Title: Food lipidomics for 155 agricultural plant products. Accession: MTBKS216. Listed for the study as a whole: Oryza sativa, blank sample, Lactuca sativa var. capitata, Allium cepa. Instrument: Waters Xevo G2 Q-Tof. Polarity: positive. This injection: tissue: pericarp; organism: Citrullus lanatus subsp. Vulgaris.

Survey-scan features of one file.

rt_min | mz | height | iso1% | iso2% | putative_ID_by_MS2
3.07 | 434.805 | 3.5e3 | 46 | - |
3.07 | 442.802 | 2.0e3 | 45 | - |
3.09 | 850.593 | 6.0e3 | 57 | 22 |
3.10 | 808.550 | 4.1e3 | 55 | - |
3.14 | 391.284 | 6.1e5 | 25 | - |
3.14 | 149.024 | 1.3e5 | 9 | - |
3.14 | 279.159 | 7.1e4 | 17 | - |
3.14 | 167.035 | 6.4e4 | 8 | - |
3.14 | 798.587 | 2.8e4 | - | - |
3.14 | 209.082 | 2.1e4 | 12 | - |
3.14 | 584.422 | 1.5e4 | - | - |
3.14 | 450.357 | 1.5e4 | 31 | - |
3.14 | 585.426 | 1.5e4 | 36 | - |
3.14 | 436.343 | 1.0e4 | 19 | - |
3.14 | 261.150 | 9.8e3 | - | - |
3.14 | 191.071 | 6.9e3 | 18 | - |
3.14 | 449.337 | 6.3e3 | - | - |
3.14 | 413.267 | 5.8e3 | 31 | - |
3.14 | 251.129 | 3.9e3 | - | - |
3.14 | 422.325 | 3.8e3 | - | - |
3.14 | 464.378 | 1.8e3 | - | - |
3.14 | 788.544 | 1.7e3 | 43 | - |
3.18 | 567.418 | 4.8e3 | 47 | - |
3.18 | 371.316 | 4.1e3 | - | - |
3.21 | 463.378 | 1.9e3 | - | - |
3.22 | 856.522 | 8.6e3 | 48 | - |
3.22 | 430.802 | 8.1e3 | 54 | - |
3.22 | 422.805 | 5.4e3 | - | - |
3.22 | 563.434 | 2.4e3 | - | - |
3.24 | 784.548 | 1.5e4 | 55 | 15 |
3.24 | 580.458 | 4.1e3 | - | - |
3.24 | 401.780 | 2.4e3 | - | - |
3.24 | 339.271 | 1.9e3 | - | - |
3.24 | 339.772 | 1.5e3 | - | - |
3.25 | 826.595 | 1.4e4 | 57 | - |
3.25 | 409.779 | 1.9e3 | - | - |
3.27 | 592.457 | 1.9e4 | 39 | 9 |
3.27 | 575.430 | 1.1e4 | - | - |
3.27 | 255.212 | 2.5e3 | - | - |
3.29 | 395.367 | 6.8e3 | 32 | - |
3.29 | 597.413 | 3.8e3 | 49 | - |
3.29 | 1171.841 | 2.2e3 | 87 | 36 |
3.30 | 790.564 | 2.0e3 | - | - |
3.30 | 790.556 | 2.1e3 | - | - |
3.31 | 371.391 | 1.6e3 | - | - |
3.34 | 425.799 | 2.4e3 | 39 | - |
3.34 | 851.599 | 1.8e3 | - | - |
3.36 | 594.472 | 4.6e4 | 38 | - | C35H64NO6+
3.36 | 338.341 | 3.0e4 | 23 | - |
3.36 | 577.444 | 2.4e4 | 27 | 8 | C35H61O6+
3.36 | 397.382 | 2.0e4 | 31 | - |
3.36 | 584.421 | 1.6e4 | - | - |
3.36 | 585.426 | 1.2e4 | 33 | - |
3.36 | 1116.666 | 9.6e3 | - | - |
3.36 | 578.447 | 9.1e3 | 22 | - |
3.36 | 567.420 | 4.8e3 | - | - |
3.36 | 599.427 | 3.9e3 | - | - |
3.36 | 808.551 | 2.4e3 | 45 | - |
3.36 | 1176.869 | 2.2e3 | - | - |
3.36 | 828.590 | 1.6e3 | - | - |
3.42 | 874.544 | 1.6e3 | - | - |
3.47 | 953.563 | 6.9e3 | 89 | 44 |
3.48 | 551.423 | 1.7e5 | 45 | 10 |
3.48 | 568.426 | 7.9e4 | - | - |
3.48 | 569.431 | 4.9e4 | 26 | 4 |
3.48 | 419.315 | 4.8e3 | - | - |
3.48 | 533.415 | 3.1e3 | - | - |
3.48 | 175.148 | 1.5e3 | - | - |
3.50 | 413.798 | 4.2e3 | 48 | - |
3.50 | 613.424 | 3.7e3 | - | - |
3.50 | 784.561 | 2.9e3 | 68 | - |
3.52 | 954.614 | 3.2e5 | 55 | 20 |
3.52 | 834.536 | 9.2e4 | 50 | - |
3.52 | 724.489 | 2.4e4 | 44 | - | C40H71NO8P+
3.52 | 595.471 | 5.0e3 | - | - |
3.52 | 765.520 | 4.5e3 | - | - |
3.52 | 764.527 | 3.2e3 | - | - |
3.52 | 322.267 | 1.5e3 | 29 | - |
3.56 | 833.516 | 3.0e4 | - | - |
3.56 | 573.487 | 2.3e4 | 39 | - |
3.56 | 445.364 | 7.3e3 | - | - |
3.56 | 959.569 | 5.1e3 | - | - |
3.56 | 752.523 | 3.1e3 | 48 | - |
3.56 | 812.577 | 1.6e3 | - | - |
3.62 | 930.612 | 8.1e3 | 49 | - |
3.62 | 810.536 | 2.0e3 | - | - |
3.63 | 778.536 | 3.2e5 | 51 | - | C44H76NO8P [M+H]+
3.63 | 736.489 | 4.4e4 | 46 | 13 |
3.63 | 745.501 | 4.9e3 | - | - |
3.63 | 701.537 | 2.1e3 | - | - |
3.66 | 740.522 | 7.8e3 | 41 | - |
3.66 | 763.530 | 4.5e3 | - | - |
3.66 | 1487.019 | 2.5e3 | - | - |
3.68 | 726.502 | 2.8e4 | 40 | - | PC 32:4, C40H72NO8P [M+H]+
3.68 | 784.552 | 9.7e3 | 46 | 6 |
3.68 | 766.540 | 7.1e3 | 72 | - |
3.68 | 597.485 | 3.9e3 | - | - |
3.72 | 568.425 | 4.7e4 | 42 | - |
3.72 | 852.556 | 3.5e4 | 47 | - | PI 34:2, C43H79O13P [M+NH4]+
3.72 | 551.423 | 3.3e4 | 42 | 8 |
3.72 | 835.530 | 3.0e4 | - | - |
3.72 | 754.535 | 2.7e4 | 49 | - |
3.72 | 575.500 | 2.3e4 | 38 | - |
3.72 | 957.630 | 2.0e4 | - | - |
3.75 | 429.370 | 1.3e5 | 32 | 6 | C29H49O2+
3.79 | 792.558 | 1.3e6 | 48 | 14 |
3.79 | 613.480 | 1.4e5 | - | - |
3.79 | 696.538 | 7.5e4 | - | - | C40H74NO8+
3.79 | 833.585 | 2.8e4 | 57 | - |
3.79 | 1489.075 | 2.7e4 | - | - |
3.79 | 775.533 | 1.4e4 | - | - |
3.79 | 335.258 | 1.3e4 | - | - |
3.79 | 595.469 | 7.7e3 | - | - |
3.79 | 806.573 | 3.3e3 | - | - |
3.79 | 908.642 | 2.0e3 | - | - |
3.82 | 780.550 | 4.3e5 | 49 | - |
3.82 | 738.504 | 8.5e4 | 50 | - | PE 36:5, C41H72NO8P [M+H]+
3.82 | 742.535 | 3.8e4 | 51 | 17 | C41H77NO8P+
3.82 | 764.541 | 7.9e3 | 45 | - |
3.82 | 700.488 | 6.2e3 | - | - |
3.82 | 427.377 | 5.8e3 | - | - |
3.82 | 1518.055 | 3.2e3 | 97 | - |
3.86 | 932.626 | 2.5e5 | 53 | - |
3.86 | 702.504 | 4.7e4 | - | - |
3.86 | 573.485 | 1.3e4 | - | - |
3.86 | 1465.024 | 1.3e4 | 90 | 44 |
3.86 | 786.572 | 5.1e3 | 26 | - |
3.86 | 838.590 | 2.2e3 | - | - |
3.90 | 768.555 | 3.4e4 | 10 | - |
3.90 | 728.518 | 1.5e4 | 37 | - |
3.90 | 730.533 | 1.4e4 | 42 | - |
3.90 | 554.512 | 3.5e3 | - | - |
3.90 | 700.562 | 2.2e3 | - | - |
3.90 | 688.488 | 2.1e3 | 43 | - |
3.90 | 806.551 | 2.0e3 | - | - |
3.93 | 958.640 | 3.2e4 | - | - |
3.93 | 716.563 | 2.9e4 | 49 | 14 | C40H77NO9 [M+H]+
3.93 | 1441.017 | 2.9e3 | - | - |
3.97 | 756.548 | 1.1e6 | 45 | - | C42H78NO8P [M+H]+
3.97 | 551.500 | 4.1e4 | 36 | - |
3.97 | 814.601 | 7.0e3 | 46 | - |
3.97 | 756.858 | 3.5e3 | - | - |
3.97 | 760.514 | 2.6e3 | - | - |
3.97 | 445.367 | 2.4e3 | - | - |
3.97 | 1439.010 | 1.5e3 | - | - |
4.00 | 714.501 | 2.3e5 | 46 | - | PE 34:3, C39H72NO8P [M+H]+
4.00 | 794.571 | 1.6e5 | 54 | 14 |
4.00 | 1470.045 | 2.0e4 | 92 | 45 |
4.00 | 1538.107 | 6.5e3 | 60 | 38 |
4.00 | 1437.016 | 2.6e3 | - | - |
4.00 | 1431.015 | 2.5e3 | - | - |
4.00 | 1455.030 | 1.9e3 | - | - |
4.04 | 782.563 | 3.2e5 | 49 | 14 |
4.04 | 740.520 | 8.2e4 | 45 | - | PE 36:4, C41H74NO8P [M+H]+
4.04 | 704.518 | 4.6e4 | 42 | 12 | C38H75NO8P+
4.04 | 744.548 | 4.3e4 | 47 | 14 |
4.04 | 766.554 | 1.8e4 | - | - |
4.04 | 1443.037 | 1.7e4 | 77 | 36 |
4.04 | 577.515 | 1.6e4 | 33 | - |
4.04 | 575.501 | 1.3e4 | - | - |
4.04 | 946.640 | 1.1e4 | 56 | - |
4.04 | 1469.045 | 1.0e4 | - | - |
4.04 | 687.490 | 1.0e4 | - | - |
4.04 | 1496.066 | 6.7e3 | - | - |
4.04 | 576.497 | 6.3e3 | - | - |
4.04 | 864.572 | 2.4e3 | - | - |
4.07 | 934.640 | 7.9e4 | 57 | - |
4.07 | 755.532 | 1.5e3 | - | - |
4.11 | 732.549 | 5.4e4 | 46 | - |
4.11 | 690.503 | 7.7e3 | - | - |
4.11 | 840.609 | 2.5e3 | 48 | - |
4.15 | 914.676 | 4.2e3 | - | - |
4.15 | 809.580 | 2.4e3 | - | - |
4.18 | 770.571 | 2.5e5 | 51 | - |
4.18 | 591.495 | 3.9e4 | - | - |
4.18 | 1516.122 | 2.1e4 | 92 | 48 |
4.18 | 730.532 | 1.1e4 | 61 | - |
4.18 | 1471.063 | 8.1e3 | 84 | 42 |
4.18 | 773.582 | 7.6e3 | - | - |
4.18 | 313.274 | 5.2e3 | - | - |
4.18 | 1523.109 | 4.7e3 | - | - |
4.18 | 753.545 | 4.3e3 | - | - |
4.18 | 728.516 | 4.1e3 | - | - |
4.18 | 812.600 | 3.3e3 | - | - |
4.18 | 335.257 | 3.1e3 | - | - |
4.18 | 758.704 | 2.4e3 | - | - |
4.18 | 601.517 | 2.3e3 | 36 | - |
4.18 | 1525.111 | 2.2e3 | - | - |
4.18 | 721.545 | 2.2e3 | - | - |
4.18 | 1515.100 | 1.9e3 | - | - |
4.21 | 758.564 | 1.2e6 | 46 | 12 |
4.21 | 716.518 | 2.8e5 | 45 | 12 | PE 34:2, C39H74NO8P [M+H]+
4.21 | 1474.077 | 2.5e4 | 88 | - |
4.21 | 1432.031 | 2.1e4 | - | - |
4.21 | 816.619 | 9.5e3 | 42 | 18 |
4.21 | 1495.075 | 3.9e3 | - | - |
4.25 | 960.655 | 1.7e5 | 59 | 20 |
4.25 | 796.587 | 8.4e4 | 52 | - |
4.25 | 910.638 | 4.3e3 | - | - |
4.25 | 965.613 | 3.6e3 | - | - |
4.25 | 1497.068 | 2.1e3 | - | - |
4.25 | 577.526 | 1.5e3 | - | - |
4.25 | 866.605 | 1.5e3 | - | - |
4.28 | 706.536 | 1.8e4 | - | - |
4.28 | 747.572 | 7.7e3 | - | - |
4.28 | 1447.068 | 3.6e3 | - | - |
4.28 | 578.521 | 3.3e3 | - | - |
4.28 | 1542.135 | 1.9e3 | - | - |
4.28 | 1501.097 | 1.7e3 | 46 | - |
4.28 | 842.629 | 1.5e3 | - | - |
4.32 | 630.507 | 5.8e4 | - | - | DG 36:6, C39H64O5 [M+NH4]+
4.32 | 748.583 | 6.8e3 | 19 | - |
4.32 | 1509.082 | 1.5e3 | - | - |
4.36 | 430.378 | 6.6e4 | - | - |
4.36 | 431.384 | 4.1e4 | - | - |
4.36 | 429.371 | 3.3e4 | - | - |
4.36 | 742.536 | 2.7e4 | 47 | - | C41H77NO8P+
4.36 | 445.368 | 4.9e3 | - | - |
4.36 | 613.482 | 4.5e3 | - | - |
4.39 | 784.583 | 2.4e5 | 50 | - |
4.39 | 774.599 | 1.2e4 | 18 | - |
4.39 | 594.515 | 2.5e3 | - | - |
4.39 | 1527.150 | 2.2e3 | - | - |
4.39 | 843.648 | 1.5e3 | - | - |
4.43 | 772.590 | 7.1e4 | - | - | C43H82NO8P [M+H]+
4.43 | 734.567 | 2.7e4 | 48 | 11 |
4.43 | 810.602 | 5.2e3 | 53 | - |
4.43 | 814.638 | 1.8e3 | - | - |
4.46 | 964.688 | 4.5e3 | - | - |
4.46 | 967.632 | 2.8e3 | - | - |
4.50 | 907.521 | 2.4e5 | 74 | 42 |
4.50 | 760.582 | 1.4e5 | 49 | 15 | PC 34:1, C42H82NO8P [M+H]+
4.50 | 718.537 | 3.4e4 | 41 | - | PE 34:1, C39H76NO8P [M+H]+
4.50 | 906.512 | 6.3e3 | - | - |
4.50 | 606.507 | 1.6e3 | - | - |
4.57 | 798.607 | 1.7e5 | 51 | 16 |
4.57 | 619.529 | 2.1e4 | 45 | - |
4.57 | 840.645 | 6.6e3 | - | - |
4.57 | 781.576 | 2.4e3 | - | - |
4.57 | 827.639 | 1.7e3 | - | - |
4.57 | 819.544 | 1.6e3 | - | - |
4.57 | 802.627 | 1.5e3 | - | - |
4.57 | 673.542 | 1.4e3 | - | - |
4.60 | 632.523 | 3.9e4 | 45 | - | DG 36:5, C39H66O5 [M+NH4]+
4.60 | 781.561 | 3.6e3 | - | - |
4.60 | 748.591 | 3.3e3 | 36 | - |
4.64 | 744.551 | 1.8e4 | 49 | - |
4.64 | 615.498 | 5.0e3 | - | - |
4.64 | 988.702 | 2.8e3 | - | - |
4.64 | 674.570 | 2.6e3 | - | - |
4.67 | 786.598 | 1.8e5 | 51 | 15 | PC 36:2, C44H84NO8P [M+H]+
4.67 | 844.650 | 2.9e3 | - | - |
4.67 | 764.608 | 2.4e3 | - | - |
4.67 | 445.365 | 2.2e3 | 21 | - |
4.69 | 537.532 | 1.4e4 | 36 | - |
4.69 | 774.604 | 9.6e3 | 51 | - |
4.71 | 779.564 | 1.8e3 | - | - |
4.73 | 965.696 | 1.6e3 | - | - |
4.73 | 969.641 | 1.6e3 | - | - |
4.74 | 776.613 | 1.7e4 | - | - |
4.76 | 490.424 | 4.3e3 | - | - |
4.79 | 777.605 | 4.3e3 | - | - |
4.79 | 473.396 | 3.9e3 | 48 | - |
4.81 | 608.521 | 5.4e4 | 40 | - |
4.81 | 591.496 | 5.8e3 | 40 | - |
4.81 | 650.568 | 5.4e3 | 27 | - |
4.81 | 613.474 | 2.6e3 | - | - |
4.81 | 770.571 | 2.1e3 | - | - |
4.81 | 815.631 | 1.5e3 | - | - |
4.84 | 800.621 | 2.8e4 | 51 | 15 |
4.84 | 816.653 | 1.8e4 | 54 | 18 |
4.84 | 805.576 | 5.4e3 | 32 | 13 |
4.84 | 621.545 | 3.0e3 | - | - |
4.84 | 842.592 | 2.8e3 | 59 | - |
4.84 | 838.639 | 2.3e3 | - | - |
4.84 | 842.662 | 2.2e3 | 47 | - |
4.87 | 634.537 | 2.0e4 | 46 | 18 |
4.87 | 801.621 | 7.9e3 | 53 | 17 |
4.87 | 596.598 | 1.7e3 | - | - |
4.87 | 782.554 | 1.5e3 | - | - |
4.89 | 812.613 | 7.0e3 | 54 | - |
4.89 | 676.584 | 3.1e3 | - | - |
4.89 | 574.492 | 1.7e3 | - | - |
4.92 | 778.629 | 1.5e4 | 47 | 12 |
4.92 | 762.597 | 4.9e3 | 43 | 11 |
4.92 | 746.567 | 3.5e3 | 47 | - |
4.92 | 617.509 | 1.8e3 | 57 | - |
4.92 | 1194.820 | 1.4e3 | 49 | - |
4.95 | 599.498 | 2.0e3 | 59 | - |
4.98 | 798.653 | 2.1e3 | 64 | - |
4.99 | 788.612 | 3.2e4 | 48 | 20 | PC 36:1, C44H86NO8P [M+H]+
5.03 | 826.639 | 2.1e3 | - | - |
5.05 | 830.665 | 1.4e4 | 53 | - |
5.05 | 668.614 | 1.5e3 | 43 | - |
5.05 | 853.651 | 1.4e3 | - | - |
5.07 | 680.478 | 1.2e4 | 43 | 8 | C42H67NO4P+
5.07 | 722.520 | 9.3e3 | 30 | - |
5.07 | 796.567 | 1.6e3 | - | - |
5.10 | 663.450 | 4.6e4 | 52 | 11 |
5.10 | 610.538 | 3.4e4 | 41 | - | DG 34:2, C37H68O5 [M+NH4]+
5.10 | 909.531 | 5.6e3 | 59 | 19 |
5.10 | 652.583 | 4.8e3 | - | - |
5.10 | 908.524 | 4.3e3 | - | - |
5.10 | 708.508 | 3.9e3 | - | - |
5.10 | 313.274 | 2.7e3 | - | - |
5.10 | 772.580 | 2.6e3 | 43 | 31 |
5.10 | 638.569 | 2.6e3 | 43 | - |
5.10 | 750.523 | 2.1e3 | - | - |
5.10 | 891.524 | 1.7e3 | 65 | - |
5.10 | 810.591 | 1.4e3 | - | - |
5.12 | 802.641 | 2.0e3 | 73 | - |
5.12 | 624.558 | 1.8e3 | - | - |
5.14 | 792.641 | 1.8e3 | - | - |
5.16 | 565.564 | 1.3e4 | 42 | 7 |
5.16 | 575.501 | 8.0e3 | 37 | - |
5.17 | 856.612 | 2.0e3 | 40 | - |
5.18 | 844.602 | 4.0e3 | 41 | 9 |
5.18 | 850.654 | 2.3e3 | 50 | - |
5.18 | 856.597 | 1.8e3 | - | - |
5.19 | 814.631 | 6.5e3 | 40 | - |
5.19 | 654.598 | 3.3e3 | 40 | - |
5.20 | 885.548 | 1.5e4 | 61 | 20 |
5.20 | 804.643 | 3.2e3 | 58 | - |
5.27 | 893.538 | 5.7e5 | 72 | 39 |
5.27 | 951.591 | 3.0e3 | 76 | - |
5.27 | 894.363 | 1.8e3 | - | - |
5.29 | 844.683 | 9.4e4 | 59 | 18 | C48H93NO10 [M+H]+
5.29 | 892.532 | 3.6e4 | - | - |
5.29 | 636.553 | 1.1e4 | 37 | - | C39H74NO5+
5.29 | 682.633 | 8.3e3 | 49 | - |
5.29 | 798.597 | 3.8e3 | - | - |
5.29 | 907.521 | 3.4e3 | 59 | 54 |
5.29 | 570.446 | 2.1e3 | - | - |
5.32 | 871.567 | 2.5e3 | 76 | 18 |
5.32 | 669.578 | 1.8e3 | - | - |
5.34 | 586.537 | 5.9e3 | 41 | - |
5.34 | 951.598 | 3.3e3 | - | - |
5.34 | 1018.743 | 2.9e3 | - | - |
5.34 | 313.271 | 2.4e3 | 12 | - |
5.34 | 866.671 | 1.7e3 | - | - |
5.34 | 601.516 | 1.7e3 | - | - |
5.36 | 870.620 | 3.8e3 | - | - |
5.36 | 806.658 | 2.3e3 | - | - |
5.36 | 854.672 | 2.0e3 | - | - |
5.37 | 852.666 | 8.4e3 | - | - |
5.37 | 858.618 | 2.4e3 | 44 | 11 |
5.39 | 624.626 | 6.3e3 | 42 | - |
5.39 | 656.616 | 5.5e3 | 41 | - |
5.39 | 684.198 | 2.0e3 | 51 | - |
5.40 | 551.500 | 5.7e3 | 41 | - |
5.40 | 800.650 | 1.5e3 | - | - |
5.42 | 612.554 | 6.0e3 | 47 | - |
5.44 | 848.661 | 2.3e3 | 50 | - |
5.44 | 429.371 | 2.2e3 | - | - |
5.45 | 808.665 | 2.7e3 | 45 | - |
5.46 | 668.616 | 5.2e3 | 40 | - |
5.46 | 638.603 | 3.1e3 | - | - |
5.47 | 826.675 | 1.2e4 | 54 | - |
5.47 | 870.611 | 2.6e3 | - | - |
5.47 | 785.657 | 1.7e3 | - | - |
5.47 | 846.698 | 3.7e3 | 49 | 18 |
5.48 | 749.616 | 6.9e3 | 43 | - |
5.48 | 870.621 | 3.1e3 | - | - |
5.48 | 577.512 | 1.9e3 | - | - |
5.48 | 552.429 | 1.1e4 | 44 | 11 |
5.48 | 784.657 | 3.6e3 | - | - |
5.48 | 535.428 | 2.5e3 | 39 | - |
5.48 | 748.610 | 1.6e3 | - | - |
5.48 | 844.609 | 1.6e3 | 71 | - |
5.49 | 577.520 | 1.6e3 | - | - |
5.49 | 169.133 | 1.5e3 | - | - |
5.50 | 545.507 | 4.6e3 | 38 | 9 |
5.50 | 841.663 | 2.9e3 | - | - |
5.50 | 756.552 | 2.1e3 | - | - |
5.50 | 974.718 | 1.6e3 | - | - |
5.51 | 840.665 | 3.3e3 | - | - |
5.52 | 952.586 | 1.4e3 | 76 | 24 |
5.54 | 852.668 | 2.1e4 | 57 | - |
5.54 | 858.697 | 1.9e4 | 54 | 17 | C49H95NO10 [M+H]+
5.54 | 1044.757 | 4.0e3 | - | - |
5.54 | 812.616 | 2.3e3 | 38 | - |
5.54 | 880.684 | 1.9e3 | 70 | - |
5.57 | 800.611 | 9.1e3 | 47 | 28 |
5.58 | 638.568 | 1.0e4 | 39 | - |
5.60 | 893.538 | 1.4e4 | - | - |
5.60 | 892.531 | 6.7e3 | - | - |
5.61 | 866.683 | 3.4e3 | 57 | - |
5.63 | 593.601 | 3.2e3 | - | - |
5.64 | 640.619 | 1.1e4 | 47 | 9 |
5.64 | 872.635 | 5.0e3 | 53 | 14 |
5.64 | 603.530 | 2.0e3 | 36 | - |
5.66 | 670.630 | 8.3e3 | 39 | 8 |
5.66 | 594.594 | 1.6e3 | - | - |
5.67 | 854.682 | 8.3e4 | 59 | 18 | C53H92NO7+
5.67 | 1072.768 | 4.9e3 | 78 | 28 |
5.67 | 859.631 | 4.4e3 | - | - |
5.67 | 828.672 | 4.4e3 | 42 | - |
5.68 | 840.692 | 2.3e3 | - | - |
5.68 | 860.648 | 2.1e3 | - | - |
5.70 | 682.630 | 5.1e4 | 46 | - | C42H83NO5 [M+H]+
